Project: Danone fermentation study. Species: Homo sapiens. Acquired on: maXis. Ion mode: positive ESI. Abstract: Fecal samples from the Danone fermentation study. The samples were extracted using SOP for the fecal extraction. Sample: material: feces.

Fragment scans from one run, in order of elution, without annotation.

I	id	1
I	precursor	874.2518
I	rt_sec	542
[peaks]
    226.9906 <6>
    559.6108 <3>
    844.7281 <7>
    845.2232 <3>
    870.7799 <4>
    871.2743 <7>
    871.7755 <12>
    872.2659 <5>
    872.7330 <9>
    874.2520 <100>

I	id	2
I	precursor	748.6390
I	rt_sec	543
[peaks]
    678.7150 <37>
    679.7205 <20>
    680.7233 <5>
    744.9625 <9>
    745.3004 <10>
    745.6392 <14>
    746.1686 <10>
    746.6580 <9>
    746.7339 <8>
    748.6396 <100>

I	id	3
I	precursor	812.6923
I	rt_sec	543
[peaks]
    87.0600 <43>
    150.1517 <16>
    678.7158 <47>
    679.7224 <25>
    763.1313 <19>
    791.6670 <69>
    792.1670 <48>
    792.6748 <40>
    809.7794 <22>
    812.6983 <100>

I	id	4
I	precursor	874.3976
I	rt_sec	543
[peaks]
    117.1298 <2>
    227.0290 <2>
    447.4423 <1>
    845.3768 <1>
    870.9967 <2>
    871.4157 <6>
    871.9243 <5>
    872.4202 <3>
    872.8894 <9>
    874.3976 <100>

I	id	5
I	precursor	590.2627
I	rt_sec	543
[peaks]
    587.7458 <100>
    588.7482 <41>
    590.2644 <56>

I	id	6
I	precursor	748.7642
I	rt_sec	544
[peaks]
    617.7146 <4>
    678.8278 <24>
    679.8334 <11>
    680.8359 <5>
    745.4330 <10>
    745.7593 <9>
    745.8267 <7>
    746.2947 <8>
    746.7929 <6>
    748.7681 <100>

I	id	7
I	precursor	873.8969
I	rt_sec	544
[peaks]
    117.1281 <1>
    227.0281 <3>
    447.4378 <1>
    563.5683 <1>
    845.3726 <1>
    870.9269 <1>
    870.9968 <1>
    871.4164 <7>
    871.9167 <6>
    873.8973 <100>

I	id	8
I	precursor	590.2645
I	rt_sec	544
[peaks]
    587.6907 <8>
    587.7447 <100>
    588.7501 <41>
    590.2643 <93>

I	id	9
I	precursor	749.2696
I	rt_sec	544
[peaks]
    617.7255 <6>
    678.8326 <12>
    679.8230 <9>
    680.8417 <7>
    745.4087 <7>
    745.7688 <13>
    746.2496 <5>
    746.7853 <6>
    747.7360 <9>
    749.2656 <100>

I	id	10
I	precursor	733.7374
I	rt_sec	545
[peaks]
    157.1731 <9>
    227.0254 <11>
    417.3982 <7>
    421.3705 <7>
    682.1973 <6>
    689.6647 <6>
    710.7225 <8>
    730.8112 <8>
    731.7731 <9>
    733.7365 <100>

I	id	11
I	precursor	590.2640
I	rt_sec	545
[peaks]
    247.9137 <3>
    587.7465 <70>
    588.7490 <31>
    590.2642 <100>

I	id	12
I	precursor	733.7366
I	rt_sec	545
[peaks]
    227.0279 <12>
    363.0429 <4>
    417.3925 <7>
    711.2332 <5>
    730.7676 <4>
    730.8127 <7>
    731.2521 <7>
    731.7620 <18>
    731.8310 <7>
    733.7417 <100>

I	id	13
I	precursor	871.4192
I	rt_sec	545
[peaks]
    99.1131 <21>
    117.1294 <40>
    227.0297 <18>
    371.3683 <17>
    679.6865 <16>
    737.7432 <41>
    853.8812 <16>
    867.9185 <16>
    868.9538 <24>
    871.4159 <100>

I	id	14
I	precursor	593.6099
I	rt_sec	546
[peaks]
    590.1653 <36>
    590.4983 <48>
    590.8359 <26>
    591.1681 <13>
    591.5025 <4>
    593.6107 <100>

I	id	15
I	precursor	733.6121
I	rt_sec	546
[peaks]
    184.9200 <4>
    226.9904 <11>
    417.3278 <6>
    430.9865 <4>
    710.6085 <6>
    711.1063 <4>
    712.5737 <4>
    731.1341 <6>
    731.6752 <10>
    733.6165 <100>

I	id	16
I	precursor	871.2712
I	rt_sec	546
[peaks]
    117.1114 <25>
    226.9909 <18>
    255.2010 <18>
    447.3677 <30>
    505.4215 <18>
    621.5219 <19>
    795.6761 <22>
    853.7234 <19>
    867.8321 <18>
    871.2692 <100>

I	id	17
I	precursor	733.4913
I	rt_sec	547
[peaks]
    87.0429 <4>
    226.9498 <5>
    430.9122 <6>
    681.4568 <3>
    710.5063 <4>
    730.5610 <4>
    731.0147 <8>
    731.5104 <9>
    731.5843 <11>
    733.4940 <100>

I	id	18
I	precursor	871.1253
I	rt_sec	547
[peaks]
    117.0892 <23>
    175.1288 <16>
    563.3817 <35>
    679.4616 <21>
    710.6599 <16>
    737.5076 <28>
    795.5529 <16>
    867.6875 <21>
    868.6960 <18>
    871.1183 <100>

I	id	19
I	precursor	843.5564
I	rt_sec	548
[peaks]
    87.0430 <5>
    820.5558 <7>
    821.0547 <9>
    840.8960 <7>
    841.0834 <13>
    841.2314 <8>
    841.5820 <15>
    841.6753 <39>
    841.9219 <9>
    843.5591 <100>

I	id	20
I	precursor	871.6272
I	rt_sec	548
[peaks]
    226.9508 <22>
    447.2928 <39>
    505.3313 <27>
    563.3776 <22>
    621.4217 <47>
    679.4646 <44>
    853.5775 <30>
    869.6478 <28>
    869.7015 <22>
    871.6259 <100>

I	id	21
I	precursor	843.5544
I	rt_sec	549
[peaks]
    87.0446 <5>
    226.9517 <3>
    820.5638 <4>
    821.0599 <6>
    840.8988 <4>
    841.0770 <9>
    841.2314 <3>
    841.5810 <17>
    841.6750 <27>
    843.5593 <100>

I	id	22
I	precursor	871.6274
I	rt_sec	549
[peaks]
    447.2919 <32>
    505.3379 <27>
    563.3747 <22>
    621.4144 <32>
    679.4617 <32>
    692.6583 <19>
    710.6650 <35>
    711.6741 <26>
    737.4991 <18>
    871.6290 <100>

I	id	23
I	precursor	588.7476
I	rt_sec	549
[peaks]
    99.0818 <28>
    115.0771 <34>
    186.1254 <35>
    215.1479 <29>
    244.1652 <40>
    247.8332 <39>
    267.1771 <33>
    283.2635 <100>
    496.3268 <33>
    545.3547 <24>

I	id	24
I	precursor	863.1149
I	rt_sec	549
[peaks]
    117.0913 <17>
    244.1640 <22>
    273.1856 <14>
    447.2897 <18>
    549.4882 <27>
    563.3739 <14>
    858.5914 <32>
    859.0820 <73>
    859.5831 <100>
    860.0836 <45>

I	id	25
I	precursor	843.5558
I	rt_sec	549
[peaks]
    87.0448 <2>
    820.5546 <7>
    821.0521 <7>
    821.5524 <4>
    841.0819 <10>
    841.2294 <4>
    841.5809 <13>
    841.6714 <18>
    841.9172 <2>
    843.5559 <100>

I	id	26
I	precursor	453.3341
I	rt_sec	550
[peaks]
    90.9755 <4>
    187.0359 <80>
    205.0525 <5>
    252.8792 <5>
    453.3333 <100>

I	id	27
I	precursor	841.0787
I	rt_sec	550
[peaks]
    87.0436 <54>
    226.9532 <23>
    791.5367 <30>
    792.0374 <21>
    820.5596 <100>
    821.0557 <90>
    821.5611 <58>
    837.5928 <20>
    837.7209 <26>
    841.0869 <68>

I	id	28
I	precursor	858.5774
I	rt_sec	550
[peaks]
    99.0793 <7>
    175.1331 <7>
    244.1637 <9>
    302.2086 <8>
    389.2505 <10>
    836.0797 <9>
    855.6287 <9>
    856.5944 <7>
    856.6309 <6>
    858.5781 <100>

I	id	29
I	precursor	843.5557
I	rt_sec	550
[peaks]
    87.0441 <3>
    226.9524 <2>
    820.5504 <7>
    821.0522 <6>
    821.5519 <3>
    841.0819 <10>
    841.5795 <10>
    841.6708 <16>
    841.8943 <2>
    843.5577 <100>

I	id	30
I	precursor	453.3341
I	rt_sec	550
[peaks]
    187.0362 <68>
    188.0390 <6>
    453.3332 <100>

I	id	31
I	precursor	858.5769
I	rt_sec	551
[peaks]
    117.0939 <9>
    186.1204 <7>
    621.4296 <8>
    835.5785 <13>
    836.5805 <7>
    855.6100 <9>
    855.6525 <16>
    856.6008 <9>
    856.6584 <11>
    858.5806 <100>

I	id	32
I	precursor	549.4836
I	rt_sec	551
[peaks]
    235.1252 <2>
    296.2667 <1>
    298.3506 <3>
    299.3459 <1>
    412.1433 <1>
    532.4878 <2>
    547.3560 <2>
    547.3977 <2>
    547.4357 <1>
    549.4868 <100>

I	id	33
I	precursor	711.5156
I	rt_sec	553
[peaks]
    365.1316 <5>
    366.1393 <11>
    404.9117 <7>
    643.5240 <100>
    644.5276 <56>
    645.5428 <7>
    686.0827 <6>
    708.5896 <5>
    708.6370 <5>
    709.5961 <36>

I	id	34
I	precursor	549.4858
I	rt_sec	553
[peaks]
    101.0713 <1>
    164.1076 <1>
    233.1134 <1>
    268.9564 <1>
    298.3505 <1>
    337.0914 <1>
    546.4274 <1>
    547.3972 <1>
    547.4541 <1>
    549.4868 <100>

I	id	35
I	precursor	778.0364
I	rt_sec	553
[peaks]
    157.1241 <10>
    643.5286 <32>
    644.5280 <13>
    756.5129 <6>
    775.4629 <6>
    775.5731 <17>
    775.6188 <12>
    776.0617 <6>
    776.4861 <6>
    778.0388 <100>

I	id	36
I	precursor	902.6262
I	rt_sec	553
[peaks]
    873.6127 <17>
    874.1113 <6>
    899.6229 <8>
    899.6704 <9>
    899.7077 <12>
    899.9529 <9>
    900.1378 <6>
    900.6207 <6>
    900.6772 <9>
    902.6273 <100>

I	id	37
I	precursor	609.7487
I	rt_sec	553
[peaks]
    186.1259 <13>
    267.1734 <5>
    590.7222 <5>
    607.4352 <4>
    607.5284 <100>
    609.7452 <79>

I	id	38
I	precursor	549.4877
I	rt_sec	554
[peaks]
    90.9785 <1>
    226.9531 <1>
    235.1308 <1>
    298.3461 <2>
    546.3445 <1>
    546.4974 <1>
    547.3140 <1>
    547.3728 <1>
    547.4548 <1>
    549.4852 <100>

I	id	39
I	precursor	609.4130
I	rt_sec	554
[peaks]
    386.3818 <4>
    606.5201 <5>
    607.4411 <4>
    607.5276 <89>
    609.4124 <100>

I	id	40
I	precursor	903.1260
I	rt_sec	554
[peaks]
    873.5911 <5>
    874.1142 <5>
    899.6226 <6>
    899.6804 <7>
    900.1364 <4>
    900.6490 <7>
    900.7010 <6>
    901.1341 <4>
    901.6182 <22>
    903.1223 <100>

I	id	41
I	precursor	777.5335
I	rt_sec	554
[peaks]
    226.9513 <3>
    235.1611 <4>
    643.5322 <13>
    773.5817 <4>
    774.5914 <4>
    774.6424 <3>
    775.0664 <9>
    775.5300 <3>
    775.5838 <17>
    777.5354 <100>

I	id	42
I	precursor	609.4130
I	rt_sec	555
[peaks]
    607.4119 <3>
    607.5263 <46>
    609.4131 <100>

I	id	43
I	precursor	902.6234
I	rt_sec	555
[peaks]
    226.9528 <3>
    284.9093 <2>
    389.2599 <3>
    587.5373 <2>
    873.5950 <2>
    880.6046 <2>
    899.6607 <4>
    900.1558 <3>
    900.6611 <3>
    902.6231 <100>

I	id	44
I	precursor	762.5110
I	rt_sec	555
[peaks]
    99.0796 <5>
    101.0693 <9>
    226.9425 <4>
    365.1907 <6>
    367.2073 <6>
    739.5059 <16>
    759.5765 <8>
    760.0287 <7>
    760.5389 <8>
    762.5128 <100>

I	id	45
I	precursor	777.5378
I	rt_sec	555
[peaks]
    158.9681 <4>
    226.9511 <4>
    233.1682 <3>
    643.5267 <24>
    757.0250 <3>
    773.6144 <4>
    774.5338 <8>
    775.0578 <9>
    775.5656 <7>
    777.5333 <100>

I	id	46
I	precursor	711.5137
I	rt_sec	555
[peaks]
    90.9759 <7>
    365.1397 <12>
    366.1435 <8>
    614.8146 <7>
    643.5238 <100>
    644.5276 <24>
    645.5339 <17>
    708.5795 <9>
    709.4561 <6>
    709.5964 <35>

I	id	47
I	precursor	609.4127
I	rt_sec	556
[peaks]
    117.0907 <3>
    267.1697 <2>
    607.0159 <1>
    607.3875 <2>
    607.4574 <2>
    607.5266 <37>
    609.4135 <100>

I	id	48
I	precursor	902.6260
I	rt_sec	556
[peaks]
    587.5471 <1>
    872.5701 <2>
    880.6178 <1>
    881.2875 <1>
    899.6465 <2>
    899.6893 <2>
    899.9786 <1>
    900.6465 <4>
    901.1165 <1>
    902.6245 <100>

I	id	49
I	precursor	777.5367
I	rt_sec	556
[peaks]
    643.5308 <12>
    644.5333 <4>
    698.4927 <3>
    773.5706 <4>
    774.2028 <3>
    774.5561 <4>
    774.6223 <5>
    775.5861 <10>
    775.6496 <4>
    777.5339 <100>

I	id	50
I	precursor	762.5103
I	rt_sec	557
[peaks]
    101.0719 <12>
    226.9537 <9>
    365.1918 <12>
    367.2038 <10>
    739.5123 <5>
    740.0057 <5>
    759.6006 <7>
    760.0322 <11>
    760.5362 <6>
    762.5217 <100>

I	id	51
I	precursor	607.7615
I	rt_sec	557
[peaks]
    81.0304 <57>
    117.0915 <95>
    158.9637 <57>
    389.2462 <74>
    429.2872 <49>
    540.7979 <41>
    563.3740 <46>
    604.4269 <41>
    605.4251 <100>
    605.5103 <65>

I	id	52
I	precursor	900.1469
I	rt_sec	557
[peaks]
    505.3400 <25>
    587.5552 <26>
    880.6062 <27>
    895.7062 <92>
    896.6407 <21>
    896.7109 <100>
    897.6334 <26>
    897.6954 <68>
    897.7518 <25>
    900.1487 <80>

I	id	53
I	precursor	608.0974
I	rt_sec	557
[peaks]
    117.0886 <52>
    244.1635 <53>
    273.1850 <52>
    389.2498 <54>
    438.2843 <52>
    447.2949 <100>
    553.3696 <54>
    605.3665 <50>
    605.4675 <66>
    606.5047 <58>

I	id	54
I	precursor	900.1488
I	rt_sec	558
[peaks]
    226.9524 <28>
    561.3601 <29>
    679.4740 <38>
    880.2874 <35>
    895.7013 <92>
    896.5848 <33>
    896.7161 <90>
    897.6994 <76>
    898.6415 <33>
    900.1620 <100>

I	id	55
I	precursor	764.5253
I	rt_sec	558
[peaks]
    101.0727 <8>
    233.1788 <4>
    305.8724 <4>
    371.2386 <4>
    621.4266 <4>
    761.5736 <19>
    762.5125 <63>
    762.8851 <9>
    763.0209 <52>
    764.5299 <100>

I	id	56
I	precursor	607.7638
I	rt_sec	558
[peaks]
    81.0314 <98>
    186.1189 <59>
    247.8295 <79>
    344.8979 <56>
    387.2421 <54>
    389.2469 <100>
    447.2946 <81>
    467.3058 <54>
    505.3317 <68>
    605.5142 <54>

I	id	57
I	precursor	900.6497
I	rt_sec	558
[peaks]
    505.3333 <37>
    563.3856 <30>
    679.4598 <36>
    737.5043 <30>
    872.5789 <46>
    880.2769 <36>
    896.7042 <65>
    897.6860 <69>
    898.6775 <34>
    900.6580 <100>

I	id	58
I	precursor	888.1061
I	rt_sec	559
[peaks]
    87.0453 <11>
    365.1290 <11>
    447.2996 <11>
    547.2307 <12>
    549.2460 <13>
    549.4948 <11>
    563.3727 <12>
    885.6998 <85>
    886.6022 <21>
    888.1094 <100>

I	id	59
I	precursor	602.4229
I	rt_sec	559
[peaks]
    81.0321 <67>
    117.0924 <71>
    226.9502 <52>
    247.8253 <42>
    248.1678 <48>
    273.1847 <40>
    447.2905 <34>
    599.3974 <100>
    599.5005 <71>
    599.7339 <68>

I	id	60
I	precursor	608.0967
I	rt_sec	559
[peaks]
    117.0925 <100>
    186.1222 <69>
    215.1422 <74>
    244.1690 <92>
    248.1615 <84>
    313.1968 <65>
    322.2028 <61>
    429.2881 <60>
    447.2861 <84>
    605.5006 <82>

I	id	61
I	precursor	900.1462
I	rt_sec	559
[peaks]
    226.9506 <31>
    563.3719 <34>
    621.4184 <35>
    679.4573 <48>
    737.5013 <36>
    880.2750 <36>
    895.7007 <55>
    896.7120 <55>
    897.6810 <59>
    900.1487 <100>

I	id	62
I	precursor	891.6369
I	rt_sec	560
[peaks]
    117.0905 <18>
    273.1868 <16>
    549.4951 <16>
    575.5126 <14>
    621.4268 <14>
    887.6028 <70>
    888.1085 <100>
    888.6074 <68>
    889.1070 <33>
    889.6198 <15>

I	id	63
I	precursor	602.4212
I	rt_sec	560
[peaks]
    175.1342 <32>
    226.9531 <44>
    247.8300 <36>
    273.1866 <42>
    389.2540 <43>
    467.3152 <35>
    599.4039 <100>
    599.7316 <71>
    600.0739 <48>
    600.4059 <45>

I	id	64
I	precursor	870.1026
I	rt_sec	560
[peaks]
    87.0446 <26>
    226.9539 <22>
    710.6720 <19>
    711.6725 <19>
    821.0612 <28>
    849.5757 <100>
    850.0761 <58>
    850.5778 <60>
    851.0812 <23>
    870.0987 <57>

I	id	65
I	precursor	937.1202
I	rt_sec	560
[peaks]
    226.9531 <7>
    362.9250 <7>
    902.1110 <6>
    902.6236 <92>
    903.1286 <100>
    903.6328 <41>
    904.1274 <19>
    904.6213 <15>
    933.6580 <7>
    933.7197 <8>

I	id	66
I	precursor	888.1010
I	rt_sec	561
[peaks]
    117.0909 <9>
    175.1340 <10>
    547.2327 <28>
    579.2654 <11>
    607.2590 <19>
    608.2659 <12>
    885.5540 <37>
    885.6989 <31>
    886.5793 <31>
    888.1028 <100>

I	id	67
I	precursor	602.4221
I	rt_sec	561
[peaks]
    158.9640 <39>
    215.1475 <42>
    226.9532 <53>
    248.1636 <67>
    447.2920 <35>
    467.3122 <40>
    599.4003 <100>
    599.4972 <34>
    599.7373 <82>
    600.0654 <38>

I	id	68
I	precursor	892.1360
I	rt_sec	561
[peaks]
    215.1446 <28>
    273.1897 <16>
    621.4193 <16>
    679.4703 <17>
    853.6054 <15>
    887.6066 <20>
    888.1018 <100>
    888.6030 <76>
    889.1096 <50>
    889.6169 <16>

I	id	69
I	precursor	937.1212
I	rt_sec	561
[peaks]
    226.9534 <11>
    362.9319 <7>
    880.5967 <7>
    902.1191 <7>
    902.6268 <100>
    903.0691 <9>
    903.1295 <96>
    903.6276 <42>
    904.1317 <20>
    937.1293 <9>

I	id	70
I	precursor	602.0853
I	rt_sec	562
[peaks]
    158.9674 <47>
    226.9546 <100>
    247.8320 <63>
    267.1814 <66>
    305.8728 <48>
    447.2924 <42>
    599.4031 <93>
    599.7297 <80>
    600.0623 <69>
    600.4084 <39>

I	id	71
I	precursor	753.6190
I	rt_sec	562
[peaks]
    81.0289 <2>
    226.9525 <4>
    467.3176 <3>
    469.2856 <4>
    616.5763 <2>
    750.6126 <2>
    751.4332 <3>
    751.5500 <2>
    751.5970 <9>
    753.6216 <100>

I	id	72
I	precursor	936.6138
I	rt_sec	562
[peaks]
    226.9504 <7>
    880.9432 <6>
    902.6288 <90>
    903.0495 <8>
    903.1210 <100>
    903.6281 <45>
    904.1268 <17>
    932.1547 <11>
    932.6688 <11>
    933.7322 <7>

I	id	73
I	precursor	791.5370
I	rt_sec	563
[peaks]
    311.2923 <9>
    312.3060 <9>
    343.2173 <9>
    747.4986 <11>
    764.8744 <14>
    787.5310 <9>
    787.6010 <15>
    789.5518 <10>
    789.6031 <18>
    791.5358 <100>

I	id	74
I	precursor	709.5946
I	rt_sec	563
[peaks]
    336.9159 <4>
    365.1386 <44>
    366.1448 <11>
    404.9191 <5>
    643.5175 <8>
    706.8135 <4>
    706.9917 <5>
    707.4800 <8>
    707.5887 <13>
    709.5965 <100>

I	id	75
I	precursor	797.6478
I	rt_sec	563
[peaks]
    158.9630 <3>
    226.9506 <5>
    365.1313 <2>
    793.5021 <11>
    793.6330 <3>
    794.4861 <4>
    794.5473 <4>
    795.5052 <8>
    795.5566 <7>
    797.6496 <100>

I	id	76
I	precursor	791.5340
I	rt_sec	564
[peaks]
    226.9514 <6>
    311.2899 <10>
    768.5349 <8>
    787.5570 <11>
    787.6191 <9>
    788.6069 <9>
    789.0555 <9>
    789.5686 <12>
    789.6249 <6>
    791.5307 <100>

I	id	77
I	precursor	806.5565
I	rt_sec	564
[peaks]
    226.9530 <18>
    362.9307 <6>
    430.9191 <6>
    498.9056 <7>
    671.6111 <6>
    783.2017 <12>
    803.6015 <9>
    804.5465 <8>
    804.6016 <17>
    806.5577 <100>

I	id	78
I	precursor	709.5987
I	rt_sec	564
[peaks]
    101.0696 <3>
    365.1331 <33>
    366.1390 <9>
    643.5260 <12>
    644.5364 <5>
    706.4797 <7>
    706.6044 <5>
    707.4795 <6>
    707.6067 <6>
    709.5988 <100>

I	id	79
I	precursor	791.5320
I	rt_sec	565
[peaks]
    311.2952 <6>
    764.8721 <10>
    768.5341 <10>
    769.0302 <6>
    769.5234 <5>
    787.6241 <4>
    788.6039 <5>
    789.0576 <14>
    789.5513 <7>
    791.5345 <100>

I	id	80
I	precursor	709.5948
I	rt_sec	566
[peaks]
    365.1350 <19>
    366.1441 <8>
    705.7974 <3>
    706.1268 <4>
    706.4587 <3>
    706.5106 <4>
    707.4527 <4>
    707.4965 <8>
    707.5736 <6>
    709.5938 <100>

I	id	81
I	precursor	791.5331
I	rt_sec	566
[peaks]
    216.9253 <5>
    226.9517 <5>
    311.2946 <6>
    756.4940 <6>
    764.8509 <7>
    768.5302 <6>
    769.0359 <16>
    789.0604 <11>
    789.6007 <6>
    791.5331 <100>

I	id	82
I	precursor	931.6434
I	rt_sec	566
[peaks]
    901.6031 <6>
    902.1031 <4>
    902.6146 <10>
    903.1055 <5>
    927.6921 <5>
    927.7249 <6>
    928.6974 <4>
    929.6852 <9>
    930.1405 <4>
    931.6448 <100>

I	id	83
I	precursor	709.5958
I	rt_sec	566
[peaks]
    226.9605 <3>
    337.1097 <3>
    365.1391 <22>
    366.1360 <4>
    425.3198 <2>
    707.4524 <4>
    707.4902 <4>
    707.5129 <5>
    707.5791 <4>
    709.5969 <100>

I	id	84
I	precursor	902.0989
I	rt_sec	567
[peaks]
    87.0439 <5>
    553.2225 <18>
    629.2374 <4>
    878.5968 <10>
    879.0941 <10>
    879.5939 <5>
    899.1337 <8>
    899.6246 <8>
    900.1310 <5>
    902.1006 <100>

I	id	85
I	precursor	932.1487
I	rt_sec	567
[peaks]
    226.9559 <4>
    901.5901 <8>
    902.0947 <10>
    928.7209 <4>
    929.1624 <7>
    929.6727 <4>
    929.7252 <5>
    930.1714 <4>
    930.6406 <16>
    932.1453 <100>

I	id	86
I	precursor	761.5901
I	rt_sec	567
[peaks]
    101.0708 <11>
    211.0938 <6>
    226.9545 <6>
    505.3487 <8>
    727.4741 <5>
    758.0118 <4>
    758.5186 <5>
    758.5865 <4>
    759.5880 <6>
    761.5893 <100>

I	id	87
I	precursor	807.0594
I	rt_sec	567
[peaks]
    226.9490 <6>
    783.1943 <13>
    783.5342 <9>
    783.8557 <8>
    785.5412 <6>
    803.5792 <7>
    803.6141 <8>
    804.0863 <8>
    804.6086 <7>
    807.0604 <100>

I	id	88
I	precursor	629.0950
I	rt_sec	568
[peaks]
    158.9646 <1>
    226.9524 <5>
    233.1780 <2>
    247.8332 <1>
    389.2485 <2>
    621.4176 <2>
    627.1177 <1>
    627.4045 <2>
    627.5190 <2>
    629.0955 <100>

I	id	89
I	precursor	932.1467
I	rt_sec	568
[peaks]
    621.4157 <2>
    901.6091 <3>
    902.0936 <6>
    902.6102 <5>
    903.1299 <2>
    929.1647 <3>
    929.7015 <4>
    930.1707 <3>
    930.6356 <12>
    932.1458 <100>

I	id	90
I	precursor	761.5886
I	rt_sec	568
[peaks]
    101.0709 <4>
    158.9656 <5>
    184.8886 <4>
    505.3484 <5>
    757.5133 <6>
    758.5294 <6>
    758.5798 <5>
    758.8057 <3>
    759.5872 <10>
    761.5895 <100>

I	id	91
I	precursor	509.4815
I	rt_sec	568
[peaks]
    131.0684 <2>
    165.1346 <1>
    201.1398 <2>
    218.9196 <2>
    300.7340 <2>
    371.4546 <2>
    381.3300 <3>
    507.2685 <2>
    507.3398 <2>
    509.4831 <100>

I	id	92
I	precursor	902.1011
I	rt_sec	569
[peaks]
    226.9516 <3>
    553.2206 <4>
    878.5959 <7>
    879.0977 <9>
    879.5986 <5>
    899.1248 <11>
    899.2773 <4>
    899.6223 <10>
    900.1274 <4>
    902.1002 <100>

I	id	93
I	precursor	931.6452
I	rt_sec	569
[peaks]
    563.3705 <2>
    795.5415 <1>
    901.5959 <6>
    902.0943 <4>
    902.6051 <2>
    928.6865 <1>
    928.7239 <2>
    929.1725 <2>
    929.6691 <5>
    931.6448 <100>

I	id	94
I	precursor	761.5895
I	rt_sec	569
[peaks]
    101.0729 <10>
    505.3243 <4>
    505.3435 <5>
    757.5172 <4>
    758.0104 <9>
    758.5187 <4>
    758.5743 <4>
    758.8399 <4>
    759.5842 <6>
    761.5937 <100>

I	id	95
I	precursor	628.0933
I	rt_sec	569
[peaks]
    117.0883 <11>
    157.1026 <8>
    186.1257 <7>
    215.1503 <9>
    226.9522 <15>
    305.8743 <8>
    447.2887 <10>
    563.3724 <7>
    626.4376 <6>
    628.0900 <100>

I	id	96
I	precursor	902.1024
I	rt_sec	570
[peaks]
    553.2238 <3>
    878.5970 <6>
    879.0964 <4>
    879.5986 <2>
    898.6825 <2>
    899.1260 <9>
    899.2836 <2>
    899.6260 <9>
    900.1288 <4>
    902.1022 <100>

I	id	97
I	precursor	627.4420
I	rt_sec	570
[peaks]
    117.0912 <73>
    186.1228 <79>
    215.1479 <64>
    226.9502 <80>
    267.1779 <67>
    273.1934 <66>
    331.2291 <53>
    447.2915 <61>
    625.4053 <59>
    627.4423 <100>

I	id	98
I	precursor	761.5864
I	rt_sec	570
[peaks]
    101.0711 <10>
    211.0937 <8>
    226.9531 <6>
    505.3466 <5>
    728.5040 <5>
    757.5090 <4>
    758.5173 <4>
    759.1661 <5>
    759.5862 <8>
    761.5910 <100>

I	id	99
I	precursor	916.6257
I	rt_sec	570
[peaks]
    175.1364 <7>
    226.9493 <7>
    629.4044 <6>
    894.6119 <7>
    912.7327 <8>
    913.6742 <15>
    913.7147 <19>
    914.1260 <7>
    914.6988 <14>
    916.6242 <100>

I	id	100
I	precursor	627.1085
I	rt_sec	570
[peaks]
    186.1251 <73>
    215.1408 <56>
    226.9523 <100>
    228.8192 <52>
    233.1720 <62>
    267.1779 <95>
    273.1887 <53>
    389.2519 <53>
    447.2961 <59>
    624.5306 <56>

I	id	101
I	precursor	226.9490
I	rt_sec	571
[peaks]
    90.9764 <100>
    131.0644 <4>
    144.1034 <11>
    145.1049 <5>
    158.9643 <30>

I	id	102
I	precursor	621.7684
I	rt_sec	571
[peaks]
    262.2546 <10>
    447.2951 <10>
    467.3077 <10>
    496.3288 <9>
    618.4061 <13>
    618.7469 <51>
    619.0820 <49>
    619.3723 <25>
    619.4122 <26>
    619.5272 <100>

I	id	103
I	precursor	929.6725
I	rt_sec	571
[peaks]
    226.9476 <42>
    505.3376 <34>
    563.3801 <45>
    679.4641 <35>
    795.5577 <49>
    901.6008 <54>
    902.1010 <50>
    925.7010 <47>
    927.6859 <43>
    929.6722 <100>

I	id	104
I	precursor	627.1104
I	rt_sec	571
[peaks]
    186.1252 <72>
    215.1462 <49>
    226.9513 <51>
    247.8310 <44>
    267.1788 <100>
    380.2449 <51>
    389.2454 <47>
    447.2894 <53>
    621.4340 <54>
    627.1144 <45>

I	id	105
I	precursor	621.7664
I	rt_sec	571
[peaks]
    81.0318 <17>
    186.1269 <13>
    267.1768 <13>
    618.4036 <17>
    618.7446 <34>
    619.0812 <26>
    619.3641 <47>
    619.4177 <43>
    619.5278 <100>
    619.7510 <16>

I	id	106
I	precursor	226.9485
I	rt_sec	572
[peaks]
    90.9771 <100>
    158.9328 <5>
    158.9642 <30>
    170.1594 <4>
    184.2076 <8>

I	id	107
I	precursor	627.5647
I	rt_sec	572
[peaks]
    81.0469 <65>
    186.1631 <56>
    215.1877 <56>
    247.8772 <73>
    267.2254 <100>
    273.2404 <56>
    505.4263 <60>
    563.4893 <64>
    621.5352 <69>
    624.7652 <64>

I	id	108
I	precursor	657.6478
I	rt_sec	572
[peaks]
    184.9234 <5>
    216.9652 <10>
    218.9626 <4>
    343.2919 <4>
    352.9765 <4>
    403.3751 <19>
    653.6671 <4>
    654.5432 <4>
    655.7063 <5>
    657.6497 <100>

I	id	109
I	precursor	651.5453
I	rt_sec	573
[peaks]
    158.9922 <7>
    337.1690 <96>
    338.1713 <15>
    628.5287 <8>
    628.8824 <86>
    629.2137 <100>
    629.5541 <52>
    629.8801 <34>
    648.5641 <12>
    649.5382 <10>

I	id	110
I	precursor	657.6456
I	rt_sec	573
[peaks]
    158.9928 <3>
    352.9632 <4>
    403.3735 <8>
    404.3797 <3>
    654.5465 <3>
    654.6584 <3>
    654.7136 <3>
    655.4608 <2>
    655.6508 <7>
    657.6504 <100>

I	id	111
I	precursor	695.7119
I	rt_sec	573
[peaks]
    158.9940 <3>
    184.9212 <3>
    218.9699 <3>
    226.9912 <3>
    362.9965 <6>
    629.5380 <3>
    692.5923 <8>
    692.6489 <3>
    693.5920 <9>
    695.7122 <100>

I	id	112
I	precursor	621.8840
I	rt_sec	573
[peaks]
    267.2329 <25>
    273.2374 <18>
    331.2656 <17>
    409.3429 <24>
    438.3725 <18>
    618.8675 <41>
    619.1942 <58>
    619.4904 <52>
    619.5387 <48>
    619.6450 <100>

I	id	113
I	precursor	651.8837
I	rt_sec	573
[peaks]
    337.1690 <100>
    338.1742 <19>
    628.8798 <96>
    629.2169 <77>
    629.5499 <52>
    629.8804 <9>
    648.4842 <14>
    648.5654 <14>
    648.9034 <12>
    649.5764 <8>

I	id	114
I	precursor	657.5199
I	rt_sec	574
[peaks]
    218.9222 <2>
    343.2234 <4>
    352.8948 <2>
    362.9281 <2>
    403.2974 <9>
    404.2953 <3>
    654.5551 <2>
    655.4431 <2>
    655.5278 <2>
    657.5208 <100>

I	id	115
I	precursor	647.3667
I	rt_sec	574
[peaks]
    226.9565 <6>
    337.1051 <100>
    338.1084 <6>
    628.7641 <80>
    629.0953 <49>
    629.4331 <13>
    629.7649 <11>
    644.5411 <6>
    645.4835 <16>
    647.3585 <69>

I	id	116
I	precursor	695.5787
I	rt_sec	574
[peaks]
    226.9476 <4>
    362.9265 <5>
    420.8849 <3>
    692.4788 <6>
    692.5801 <3>
    692.8028 <4>
    693.4631 <3>
    693.5093 <3>
    693.6068 <5>
    695.5765 <100>

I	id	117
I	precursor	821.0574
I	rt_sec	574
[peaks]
    158.9610 <7>
    226.9484 <7>
    685.5179 <11>
    686.5198 <7>
    797.5486 <14>
    817.5610 <8>
    817.6219 <8>
    818.0712 <12>
    818.5857 <12>
    821.0529 <100>

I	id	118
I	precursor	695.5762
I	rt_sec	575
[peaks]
    226.9505 <5>
    663.3009 <3>
    675.9464 <3>
    692.1166 <2>
    692.4275 <2>
    692.4586 <3>
    692.5118 <2>
    692.5818 <3>
    693.5381 <5>
    695.5766 <100>
